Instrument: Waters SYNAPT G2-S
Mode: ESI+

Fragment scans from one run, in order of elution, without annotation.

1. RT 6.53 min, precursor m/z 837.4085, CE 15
86.0953(78), 110.0704(72), 110.0739(35), 120.0808(55), 156.0774(73), 182.7882(100), 195.0916(36), 227.1909(65), 232.1235(41), 383.3234(91), 499.2783(36), 501.7757(41), 591.5729(48), 598.8176(36), 612.2593(49), 629.8109(38), 652.3576(46), 673.7390(69), 726.8833(44), 749.4175(45), 763.5708(53), 769.5829(35), 780.4196(41), 785.0750(62), 789.3881(47), 793.6660(51), 795.9043(40), 802.1667(48), 806.3577(64), 809.8004(70), 813.4964(48), 816.7054(95), 821.9465(37), 831.1516(70), 835.0109(56), 835.1954(48)

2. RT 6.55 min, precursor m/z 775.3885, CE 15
84.0451(35), 120.0788(57), 129.1023(78), 136.0761(50), 141.1022(36), 155.0925(40), 166.1787(74), 217.0826(44), 248.7562(79), 304.7331(73), 313.7465(43), 334.2288(37), 337.8762(80), 369.1725(35), 418.2137(39), 576.6806(38), 576.9594(46), 625.8130(41), 680.4226(40), 687.4053(37), 708.2756(100), 722.4091(49), 725.3433(59), 728.3256(47), 733.2247(47), 740.8677(35), 741.3907(41), 745.2278(74), 746.0440(40), 748.2411(37), 749.0611(37), 756.7497(58), 760.9034(49), 770.4122(39), 773.2339(32), 773.7061(36)

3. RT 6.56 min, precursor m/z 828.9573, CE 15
70.0672(59), 84.0805(64), 86.0981(77), 110.0722(55), 120.0813(94), 129.1025(95), 246.8578(64), 332.6983(46), 339.7240(70), 353.2451(49), 549.3146(59), 557.7806(53), 598.3239(89), 611.9785(63), 614.8049(100), 641.2774(45), 659.3401(49), 688.2936(48), 691.4106(46), 722.3767(44), 743.9137(70), 750.7732(91), 754.3695(54), 754.7446(69), 756.7419(74), 758.0620(59), 759.1445(57), 766.8477(53), 767.2218(55), 768.7371(83), 776.7615(45), 802.7930(45), 805.7433(62), 809.8607(71), 823.6915(53), 827.1616(82)

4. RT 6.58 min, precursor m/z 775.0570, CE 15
53.0466(47), 57.0185(48), 57.0384(65), 59.0604(100), 61.0337(44), 61.9193(62), 62.0519(58), 62.9250(66), 63.9609(50), 64.9149(56), 65.8970(62), 66.0164(78), 70.0628(79), 72.0240(60), 73.9242(45), 75.0969(44), 77.0587(60), 81.8856(44), 83.0667(79), 85.9209(47), 88.9972(48), 104.9775(79), 108.1067(51), 111.8808(69), 116.9450(46), 119.9011(59), 124.8487(48), 126.8409(96), 134.8614(60), 147.8106(43), 153.8662(43), 154.8329(44), 175.9876(56), 207.0585(56), 728.6266(46), 768.8360(96)

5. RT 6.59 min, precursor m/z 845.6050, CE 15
110.0725(33), 120.0817(56), 129.1017(100), 133.1725(68), 287.1361(25), 321.3989(29), 361.7950(24), 487.2174(26), 510.7816(24), 577.6136(43), 584.2146(24), 602.9733(43), 621.7993(35), 679.5101(45), 680.1915(34), 689.8427(47), 713.5869(32), 762.3825(84), 763.2568(36), 771.2496(28), 774.7722(53), 776.7145(32), 784.3648(41), 796.9259(38), 802.4478(27), 802.7575(25), 806.4039(50), 808.3996(81), 819.1848(30), 819.2680(28), 825.8192(31), 827.4020(38), 830.1122(42), 835.3277(74), 837.4581(37), 840.3427(43)

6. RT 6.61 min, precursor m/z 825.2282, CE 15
70.0650(62), 84.0455(63), 84.0815(97), 86.0973(43), 120.0805(79), 141.0669(42), 169.0964(38), 211.1096(37), 215.1007(45), 217.0823(45), 220.8020(38), 258.1437(40), 567.1951(88), 620.3375(36), 629.3501(39), 640.3304(36), 659.3776(36), 667.5862(44), 685.0807(63), 730.0134(88), 756.0240(100), 758.4418(39), 760.9038(54), 768.0585(52), 769.2178(37), 770.0633(43), 792.5992(56), 794.4099(41), 807.8976(52), 811.5341(50), 812.4130(42), 814.1171(40), 814.4383(39), 815.4178(71), 818.4475(36), 825.2280(58)

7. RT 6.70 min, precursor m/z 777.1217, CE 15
70.0660(46), 84.0449(96), 84.0820(100), 86.0965(76), 101.0722(67), 102.0561(39), 110.0717(46), 120.0814(47), 129.1022(91), 130.0675(52), 159.0934(65), 181.0613(42), 226.1204(53), 636.6774(46), 690.3282(55), 695.2501(46), 695.6330(41), 702.0506(37), 710.6494(38), 733.3172(42), 742.5274(58), 750.7842(42), 752.2370(53), 752.7993(39), 757.6411(52), 763.3361(38), 764.1730(39), 765.8318(37), 767.6371(43), 768.0980(67), 773.2449(44), 773.4049(40), 773.4738(46), 773.6874(57), 773.7408(39), 774.7253(55)

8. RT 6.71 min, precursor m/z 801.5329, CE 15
84.0456(69), 84.0818(60), 86.0976(68), 120.0805(30), 129.1028(69), 136.0758(44), 159.0917(53), 685.1616(37), 706.0733(29), 713.8477(36), 724.3617(30), 727.5352(36), 735.0812(29), 738.9298(31), 747.0994(38), 747.1251(39), 755.3488(38), 756.4676(44), 765.8049(42), 770.3088(31), 773.3601(100), 775.8553(31), 776.0189(56), 777.2140(30), 781.2589(46), 783.8572(38), 788.7615(40), 790.8670(33), 791.1266(52), 791.7092(41), 792.9385(74), 793.9470(32), 794.0850(37), 794.5878(32), 794.7871(65), 796.3222(33)

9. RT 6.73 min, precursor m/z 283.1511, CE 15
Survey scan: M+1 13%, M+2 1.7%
50.9969(42), 53.9093(40), 57.0879(76), 57.8960(35), 59.0100(32), 59.0331(32), 60.9156(82), 63.0665(36), 71.0800(58), 72.9352(32), 72.9532(33), 80.0663(28), 80.9214(42), 82.0104(51), 84.0283(34), 84.1137(63), 86.1111(35), 92.9883(74), 96.9520(40), 98.9341(59), 102.0461(60), 109.0438(30), 111.0857(100), 121.8482(59), 122.0358(89), 124.9231(54), 128.8591(96), 128.8974(36), 129.0780(41), 143.9269(73), 145.9860(45), 182.7883(37), 184.9318(28), 231.9363(45), 249.0440(33), 283.1492(56)

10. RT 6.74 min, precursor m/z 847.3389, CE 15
70.0657(40), 84.0446(83), 84.0814(82), 86.0968(100), 110.0708(42), 120.0811(41), 129.1027(87), 226.1186(36), 773.8999(76), 789.5151(37), 799.7484(42), 800.2616(37), 807.5914(43), 808.4156(65), 809.5250(61), 810.4465(57), 815.3685(43), 820.8728(64), 823.6459(41), 827.4478(46), 829.3644(40), 830.1396(36), 832.1794(37), 832.2073(53), 832.7849(69), 835.2085(60), 836.5227(39), 838.7350(47), 839.4459(49), 839.4746(69), 839.4905(59), 840.2133(41), 840.3093(62), 841.8397(49), 844.3542(63), 845.4919(49)

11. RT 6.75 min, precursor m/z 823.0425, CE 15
84.0455(78), 84.0811(73), 86.0967(100), 110.0733(62), 129.1032(93), 159.0939(37), 717.8997(38), 727.4659(49), 728.1019(47), 753.6091(60), 761.1334(55), 763.0631(37), 771.6040(38), 773.2686(64), 775.9229(61), 776.2701(93), 782.5281(53), 786.1107(43), 786.6982(73), 787.5991(41), 788.6987(42), 789.2713(42), 794.5705(63), 796.4082(39), 797.8948(56), 803.0152(75), 805.6132(53), 807.3502(55), 807.8099(38), 810.3804(65), 811.6096(43), 811.8544(41), 813.3459(49), 816.4170(42), 817.1490(66), 820.7965(58)

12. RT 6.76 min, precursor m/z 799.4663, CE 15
70.0658(45), 84.0438(57), 84.0817(95), 86.0966(83), 129.1039(93), 159.0941(47), 183.1122(42), 226.1217(43), 609.8923(45), 684.8840(73), 690.1874(58), 707.7393(42), 713.2111(86), 720.5439(45), 735.0651(70), 744.4064(45), 750.0939(53), 756.7263(51), 759.1251(52), 762.4434(42), 763.1608(64), 766.2038(58), 767.5500(93), 771.9686(100), 772.4020(97), 772.7740(48), 774.9552(56), 781.0007(47), 781.2806(54), 784.8985(94), 785.5948(57), 786.9014(58), 788.5522(61), 791.7524(49), 792.6129(64), 795.2199(69)

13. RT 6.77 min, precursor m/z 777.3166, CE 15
84.0454(69), 84.0815(65), 105.0675(30), 110.0740(28), 129.1033(94), 134.9390(90), 173.1268(32), 201.1227(33), 268.1656(31), 351.9154(56), 520.7633(32), 611.1696(31), 624.3360(31), 642.9116(50), 653.6273(54), 654.2083(36), 687.2782(66), 687.5112(30), 688.5781(35), 696.7560(83), 717.2547(46), 718.6186(73), 724.2731(40), 741.4684(80), 745.3506(31), 745.4794(33), 748.6719(53), 751.8392(65), 756.7201(42), 757.8467(47), 761.4651(91), 766.1663(100), 767.1328(29), 771.6513(49), 771.7273(57), 772.8455(45)

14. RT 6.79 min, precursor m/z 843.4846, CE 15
59.9329(70), 63.0329(44), 70.0661(84), 84.0446(81), 84.0814(100), 86.0970(73), 87.0466(75), 110.0716(65), 120.0816(71), 129.1016(98), 292.3595(49), 712.5288(46), 736.8560(45), 769.2497(47), 774.2249(47), 783.5760(42), 792.4221(48), 793.1490(44), 801.5974(63), 802.8683(50), 807.1888(64), 810.9127(50), 814.2408(48), 816.7219(78), 818.8578(57), 818.9420(48), 820.4292(59), 822.5617(54), 828.2784(44), 828.8807(79), 829.7898(48), 832.3488(43), 837.0607(48), 837.1862(48), 838.4380(72), 841.8854(43)

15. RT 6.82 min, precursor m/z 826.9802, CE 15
70.0658(38), 84.0451(39), 84.0817(76), 86.0982(40), 120.0815(58), 129.0669(42), 129.1024(96), 696.0564(39), 712.5925(76), 721.4355(40), 751.8771(39), 751.9583(48), 756.0768(44), 759.4087(58), 764.1297(100), 768.1008(46), 769.0905(51), 773.6943(60), 776.1750(40), 778.8599(37), 782.2590(81), 783.0550(39), 792.3568(45), 792.9147(52), 797.2306(61), 804.2444(39), 804.6423(39), 805.0570(44), 805.4250(56), 806.4895(38), 809.7459(39), 810.6447(52), 817.5378(40), 817.8486(38), 820.1433(61), 823.0210(71)

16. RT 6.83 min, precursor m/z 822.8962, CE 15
84.0814(55), 86.0971(76), 120.0826(41), 129.1026(100), 159.0923(48), 183.1134(63), 226.1206(55), 716.4681(39), 717.8299(65), 747.6469(70), 759.7654(45), 762.2379(48), 763.3840(58), 771.0115(41), 775.5406(39), 779.4331(57), 782.2227(45), 786.2823(41), 788.3938(48), 788.6288(66), 789.1152(62), 796.1983(44), 797.9379(40), 799.0818(46), 800.5768(72), 802.0057(72), 804.6375(44), 805.5191(46), 806.6489(64), 807.2332(43), 809.8280(51), 810.2898(52), 810.3303(41), 813.4437(53), 816.0924(41), 819.9807(51)

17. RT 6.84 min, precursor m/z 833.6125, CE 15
70.0665(58), 129.1032(77), 175.1078(51), 205.0983(53), 228.1373(51), 250.0832(51), 283.1426(47), 340.2007(70), 354.1994(53), 442.1683(45), 455.2063(45), 547.2799(45), 558.2983(53), 578.3623(48), 603.3080(93), 633.7719(58), 670.0282(51), 671.4943(65), 693.6137(46), 700.3743(64), 746.2551(78), 746.4052(62), 751.4026(100), 779.3846(76), 784.1830(66), 792.9774(45), 810.7910(51), 813.6396(97), 817.1470(69), 822.4168(59), 824.2126(50), 825.0363(65), 826.4506(81), 827.6114(61), 828.7424(47), 829.5915(60)

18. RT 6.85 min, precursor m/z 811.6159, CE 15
84.0440(79), 84.0813(88), 110.0728(65), 129.1031(83), 136.0773(38), 183.1111(65), 496.2027(38), 639.9400(39), 641.3392(49), 660.4128(74), 662.5210(82), 673.9650(44), 683.6937(79), 698.4382(39), 706.5269(45), 708.3199(66), 728.9478(52), 733.0176(75), 734.9568(41), 735.9543(76), 751.3836(82), 752.5553(55), 765.8847(100), 767.1904(42), 770.8492(38), 770.9266(82), 779.0009(40), 781.1428(86), 784.0225(64), 786.8036(52), 795.5462(54), 798.7215(45), 804.2879(67), 807.5103(46), 809.8173(58), 809.9388(54)

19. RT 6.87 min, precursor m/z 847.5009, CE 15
69.9370(49), 78.0680(44), 84.0821(52), 93.0450(42), 100.8631(43), 104.8817(80), 108.0151(53), 110.0731(41), 120.0322(40), 128.8633(41), 337.3622(76), 713.1193(49), 788.2169(42), 798.7480(55), 799.4864(48), 802.8430(67), 805.7054(59), 813.0768(44), 814.1708(92), 820.2685(44), 829.6205(40), 831.3471(57), 831.5559(45), 831.7670(68), 832.0406(62), 833.4501(39), 834.0506(95), 834.3369(41), 835.0735(48), 841.3677(80), 841.8681(57), 842.7342(39), 843.4993(52), 843.6131(100), 845.0945(48), 845.1791(65)

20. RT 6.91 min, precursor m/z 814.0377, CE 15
129.1034(94), 441.7322(32), 493.0514(42), 497.7274(34), 516.7322(50), 611.5815(32), 627.8270(47), 666.3284(35), 670.6055(42), 692.8749(40), 711.0116(100), 740.1413(34), 741.4387(32), 743.0687(38), 745.8539(43), 746.3704(49), 748.3525(63), 749.1732(42), 749.2533(63), 749.6544(40), 753.8371(50), 754.6553(59), 759.9264(66), 763.8898(47), 768.3798(37), 769.6511(80), 773.3438(48), 777.8334(49), 788.9258(37), 789.4169(84), 796.3090(50), 799.5357(38), 805.2751(63), 807.5656(33), 810.3394(34), 811.1113(57)

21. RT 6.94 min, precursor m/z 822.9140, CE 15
51.0217(39), 57.9157(36), 65.9042(30), 80.9765(31), 84.0809(28), 99.9557(31), 102.0848(34), 114.8925(43), 120.0810(30), 121.9473(32), 129.0665(32), 129.1053(34), 131.1192(54), 131.9849(35), 136.8513(29), 151.9812(38), 153.9594(35), 650.3367(29), 743.5349(100), 753.8533(44), 764.1177(69), 769.1672(28), 785.8956(53), 786.2515(30), 787.2814(35), 788.2157(45), 793.5918(28), 794.6574(31), 797.0497(36), 799.6354(52), 803.9093(38), 810.4207(30), 810.9807(34), 811.4461(60), 815.9051(29), 820.1671(50)

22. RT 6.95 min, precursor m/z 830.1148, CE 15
129.1019(38), 157.0431(39), 181.1374(100), 183.1121(22), 265.9737(66), 357.1786(19), 501.2493(41), 504.7362(20), 562.9662(34), 571.7886(21), 606.8185(19), 636.4823(21), 641.2214(24), 647.3597(23), 649.7216(19), 667.1835(43), 695.5787(55), 707.3580(21), 719.5179(43), 755.0344(24), 759.9301(33), 769.7742(55), 785.6101(21), 787.2941(32), 800.0140(23), 810.9922(24), 813.4694(67), 817.6385(23), 817.7855(22), 817.9977(27), 821.2316(24), 821.5270(21), 822.8182(81), 825.4123(22), 827.2994(32), 828.1555(27)

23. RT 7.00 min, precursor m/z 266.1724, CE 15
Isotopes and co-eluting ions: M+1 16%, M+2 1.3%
84.9621(13), 101.9287(8), 132.9044(13), 137.8781(10), 148.9245(13), 151.9222(12), 153.0221(10), 155.0760(18), 156.8911(100), 157.0066(12), 167.8712(16), 169.1033(10), 177.8440(8), 184.8841(18), 185.8873(8), 190.9335(7), 205.0638(14), 205.1984(20), 206.8657(38), 224.8775(12), 242.0802(12)

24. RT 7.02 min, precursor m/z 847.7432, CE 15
58.0203(44), 69.9412(35), 81.9309(38), 84.0449(31), 86.0976(34), 86.9472(44), 120.0798(45), 133.9216(30), 199.8985(36), 423.8749(54), 689.1656(32), 736.9904(35), 745.4622(44), 756.4616(36), 761.9899(30), 777.7387(47), 779.2038(85), 784.1873(47), 785.1489(47), 786.7943(50), 789.3229(39), 804.7505(78), 805.9744(32), 806.1691(36), 815.0814(44), 818.0667(56), 820.2108(86), 821.4520(31), 823.8237(33), 826.5751(31), 830.2622(42), 831.5048(68), 832.1350(32), 835.6946(67), 839.9588(70), 844.5891(100)

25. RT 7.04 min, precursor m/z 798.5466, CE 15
130.0490(35), 153.1048(23), 226.1233(26), 243.1325(28), 283.1324(22), 312.2897(45), 416.1853(27), 465.2542(31), 536.7159(25), 577.8802(30), 585.1337(23), 599.7297(24), 610.8082(30), 638.1036(83), 638.5667(47), 645.9008(37), 657.8422(33), 674.9570(30), 678.0451(32), 682.7009(100), 732.5474(30), 739.0252(22), 740.3781(51), 746.2786(37), 753.9058(28), 756.4252(40), 761.1472(25), 762.5177(100), 765.0152(32), 766.7113(31), 769.0542(25), 776.6675(33), 782.1841(81), 788.3077(73), 793.2734(74), 795.3421(67)

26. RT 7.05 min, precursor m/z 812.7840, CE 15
84.0811(37), 112.0858(21), 156.0793(45), 187.1466(23), 196.1510(22), 324.1447(30), 342.7095(36), 352.1682(32), 357.1929(26), 477.2215(23), 480.5515(23), 486.2581(28), 504.2483(31), 511.1948(25), 540.5878(32), 543.2444(22), 544.3459(39), 552.9307(23), 574.2700(34), 603.0601(27), 645.0252(37), 662.1186(43), 694.6018(53), 710.3343(33), 751.7942(100), 755.4423(22), 756.0389(28), 759.7941(68), 760.0296(33), 765.0571(23), 769.3924(30), 777.3420(23), 799.3524(33), 806.7486(53), 807.3987(46), 809.5562(22)

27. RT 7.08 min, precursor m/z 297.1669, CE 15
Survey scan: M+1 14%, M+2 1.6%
50.8986(6), 51.0722(3), 51.9735(9), 52.0050(2), 59.9237(2), 63.0268(6), 63.0389(3), 64.0025(4), 69.0179(2), 70.9984(2), 73.0801(2), 73.8801(3), 74.1080(4), 74.9199(2), 74.9850(2), 75.9096(2), 75.9948(3), 80.8961(3), 81.9071(3), 91.1044(4), 92.0644(4), 100.9897(2), 114.9782(2), 117.0041(3), 119.1552(6), 121.9777(6), 122.9432(6), 125.0163(2), 127.1227(3), 133.1141(5), 139.0737(2), 175.9812(2), 180.8289(2), 197.8739(2), 279.8915(2), 297.1664(100)

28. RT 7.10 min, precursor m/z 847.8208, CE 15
84.0810(38), 86.0973(32), 129.1047(37), 187.1450(38), 195.0740(35), 615.8318(33), 693.3359(42), 696.1812(40), 716.4681(46), 717.0628(49), 749.4424(57), 764.2225(43), 769.2711(46), 779.6532(39), 785.2737(100), 787.4286(53), 793.1644(58), 803.8887(32), 804.9863(61), 807.1577(36), 808.3147(58), 811.1445(36), 816.5613(71), 817.0994(66), 832.2804(50), 833.6066(33), 835.0003(48), 835.0192(70), 835.1341(77), 836.8253(46), 840.2438(73), 842.9388(45), 844.1883(84), 844.3287(64), 844.5490(58), 844.7166(43)

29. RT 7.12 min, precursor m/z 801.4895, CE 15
84.0797(17), 127.0869(17), 159.0891(17), 165.2016(20), 199.2028(25), 240.1303(19), 252.0978(20), 331.1257(17), 396.8299(100), 407.2264(20), 420.2587(16), 447.7179(17), 479.9510(50), 531.6700(16), 562.2869(18), 654.8352(33), 666.1248(36), 672.5001(18), 680.1615(20), 693.3896(17), 709.0335(23), 728.5866(25), 738.5120(68), 742.3093(17), 745.3917(32), 749.1395(20), 753.5853(20), 753.9871(42), 762.6386(36), 770.8901(18), 776.0264(35), 782.9134(17), 789.6812(27), 789.8031(37), 793.7336(20), 799.9662(30)

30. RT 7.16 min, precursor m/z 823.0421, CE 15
54.0154(22), 57.9206(25), 84.0458(30), 86.0248(28), 96.9305(33), 109.8699(22), 111.1247(42), 113.8893(36), 116.0171(33), 123.1197(39), 124.8917(27), 149.8300(30), 151.1571(21), 179.8018(32), 211.1807(22), 273.0959(22), 379.1001(43), 434.2385(26), 718.4760(26), 738.6628(21), 741.8846(23), 743.1293(32), 779.2209(20), 780.2952(100), 790.5900(23), 797.5704(21), 798.4735(47), 803.8712(21), 804.2488(45), 805.9332(97), 809.0972(90), 813.3141(25), 816.1177(20), 817.9464(42), 819.5784(20), 820.7869(35)

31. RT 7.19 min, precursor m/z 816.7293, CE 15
83.8726(14), 84.0469(20), 84.0825(17), 161.8019(100), 183.1483(14), 223.1053(13), 226.1196(16), 279.1064(19), 347.9180(20), 355.1868(16), 392.1865(14), 412.1880(15), 428.9635(24), 436.2417(15), 455.2186(14), 509.7952(16), 531.2770(14), 562.1427(19), 587.2595(15), 608.2537(14), 618.3320(20), 655.9067(43), 673.3504(18), 703.0086(33), 714.5437(20), 731.0876(34), 739.9564(38), 743.8945(14), 753.5620(19), 762.9185(14), 772.0235(19), 787.8166(37), 807.8662(23), 807.9539(29), 812.8262(21), 816.7302(27)

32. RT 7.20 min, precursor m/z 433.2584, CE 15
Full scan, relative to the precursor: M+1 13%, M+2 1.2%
97.1005(47), 107.0856(24), 128.9638(24), 132.9585(36), 133.0871(27), 141.0932(29), 143.9764(44), 144.0310(23), 156.0451(24), 157.9854(33), 201.8742(45), 216.0359(44), 235.1529(23), 242.9449(45), 250.0510(36), 250.8399(29), 283.8024(29), 287.2028(35), 292.7613(65), 300.7702(23), 301.3092(24), 312.1110(29), 317.2285(35), 318.2068(23), 322.7683(38), 332.1173(65), 364.1154(75), 376.1703(23), 385.4756(30), 390.2598(30), 390.3009(36), 400.3058(24), 405.2688(36), 413.6558(21), 416.8158(27), 433.2553(100)

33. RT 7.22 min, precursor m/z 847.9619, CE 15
50.9902(36), 59.0793(36), 59.9679(51), 62.8921(23), 63.9987(25), 70.9235(22), 72.0652(24), 84.9234(25), 98.9908(30), 107.1075(23), 108.9533(25), 111.8447(83), 117.0005(46), 138.8518(22), 143.9662(25), 146.0027(42), 756.3785(24), 758.2670(30), 774.5196(27), 787.5890(54), 788.2025(35), 796.7595(33), 797.2793(33), 798.5869(36), 800.0733(76), 802.1006(39), 804.2680(32), 808.2520(35), 809.6238(22), 814.2341(34), 823.1256(100), 827.9870(53), 842.5770(59), 843.1744(56), 844.7261(48), 845.8179(38)

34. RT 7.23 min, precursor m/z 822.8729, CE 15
84.0817(60), 86.0954(72), 101.0706(35), 129.1030(75), 202.1577(53), 205.0988(47), 217.0800(36), 259.1138(39), 554.3383(50), 584.2689(34), 638.3061(36), 639.6793(37), 669.6465(41), 671.3317(32), 717.4276(74), 722.7866(40), 729.8258(44), 731.6020(45), 734.6273(34), 744.6627(35), 748.5477(100), 755.0508(33), 755.8497(34), 756.1850(72), 766.5767(33), 785.2579(89), 789.4183(45), 791.2100(77), 792.5761(58), 795.0539(35), 804.4230(47), 805.3159(53), 806.2275(33), 806.8779(57), 809.0600(54), 809.1719(38)

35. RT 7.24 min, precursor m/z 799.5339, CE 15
84.0454(65), 101.0718(48), 110.0716(62), 120.0810(49), 132.0863(40), 209.0927(46), 302.7821(68), 360.6745(38), 394.2172(76), 473.4954(43), 496.2563(45), 523.3190(38), 554.7676(40), 590.3546(55), 628.7122(48), 633.9063(38), 674.3472(67), 674.4891(46), 675.4225(60), 679.3719(38), 681.2672(45), 686.3865(100), 697.7551(49), 708.3702(43), 722.7433(49), 748.8468(42), 752.2908(35), 755.7969(68), 768.0387(40), 774.9453(90), 775.3701(35), 779.4741(79), 779.5487(88), 787.5397(59), 789.6783(100), 797.3062(79)

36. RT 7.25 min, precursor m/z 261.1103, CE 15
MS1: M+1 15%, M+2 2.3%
82.9789(15), 116.0597(17), 117.0683(12), 131.0827(12), 133.9144(13), 142.9994(20), 145.1026(12), 149.0581(22), 151.9228(11), 154.0694(41), 162.0327(23), 170.9946(12), 171.0760(44), 172.8630(16), 173.0969(33), 175.1217(11), 179.1474(16), 184.8926(13), 201.0588(28), 214.1301(13), 219.1165(21), 223.8846(12), 256.1811(100), 261.1072(14)

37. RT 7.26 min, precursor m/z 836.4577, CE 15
86.0963(24), 127.0521(21), 129.1028(21), 141.1016(27), 159.0905(28), 211.1047(24), 251.1126(23), 251.1486(24), 297.0028(52), 297.7395(100), 333.1324(22), 376.1844(21), 431.2756(78), 431.2836(63), 505.6069(24), 531.2554(20), 537.1400(24), 571.1802(31), 596.2324(21), 621.8038(25), 683.6938(25), 684.6528(23), 732.1586(48), 738.6389(30), 757.5211(38), 759.3690(20), 763.9924(27), 769.0008(47), 781.3061(21), 783.4546(26), 784.0604(26), 806.0424(36), 806.4205(34), 809.8248(36), 826.1692(39), 833.0837(46)

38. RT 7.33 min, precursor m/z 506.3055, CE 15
101.0169(1), 108.9743(1), 145.0851(1), 160.0564(1), 175.0913(1), 204.1025(1), 241.9557(1), 245.9597(1), 248.2710(1), 295.1916(1), 318.8913(1), 331.1698(1), 338.2028(1), 341.0825(1), 344.8899(1), 360.7548(1), 362.3693(1), 371.6811(1), 394.8293(1), 410.0563(1), 419.0050(1), 424.3313(1), 426.2698(1), 437.9659(1), 440.6956(1), 442.3837(1), 446.8418(1), 466.5370(1), 468.8542(1), 471.0844(1), 471.7845(1), 478.7178(1), 487.2614(1), 489.2996(1), 497.0823(1), 506.3051(100)

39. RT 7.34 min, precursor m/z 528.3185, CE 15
91.9617(1), 105.0698(1), 125.0714(1), 133.0995(1), 137.0938(1), 139.8781(1), 164.9247(1), 169.0822(1), 184.1068(1), 211.0948(1), 213.0742(1), 215.0411(1), 223.1090(1), 231.0483(1), 237.0603(1), 237.1644(2), 245.0922(1), 248.8078(1), 262.0339(1), 265.1432(1), 346.7901(1), 360.2051(1), 366.1495(1), 373.8130(2), 382.0407(1), 389.1625(1), 417.3154(1), 422.7425(1), 425.2911(1), 429.2578(1), 450.8081(1), 477.7040(1), 489.2616(1), 506.9678(2), 511.3901(1), 528.3167(100)

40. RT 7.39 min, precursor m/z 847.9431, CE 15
110.0715(43), 120.0836(40), 129.1046(36), 130.0503(62), 183.1146(31), 281.1537(40), 591.1318(41), 627.8304(49), 631.3123(64), 648.1617(35), 662.9312(42), 677.5886(68), 695.1564(55), 703.6263(37), 751.3795(56), 751.7675(48), 756.3497(66), 762.6019(30), 764.3024(91), 765.5300(39), 790.9780(55), 794.9825(69), 795.4522(32), 798.4703(38), 801.5303(64), 803.6977(33), 805.9170(63), 807.0938(50), 807.2363(43), 807.3943(40), 825.2488(100), 826.1977(30), 827.9551(34), 834.6217(36), 835.2387(52), 839.9121(46)
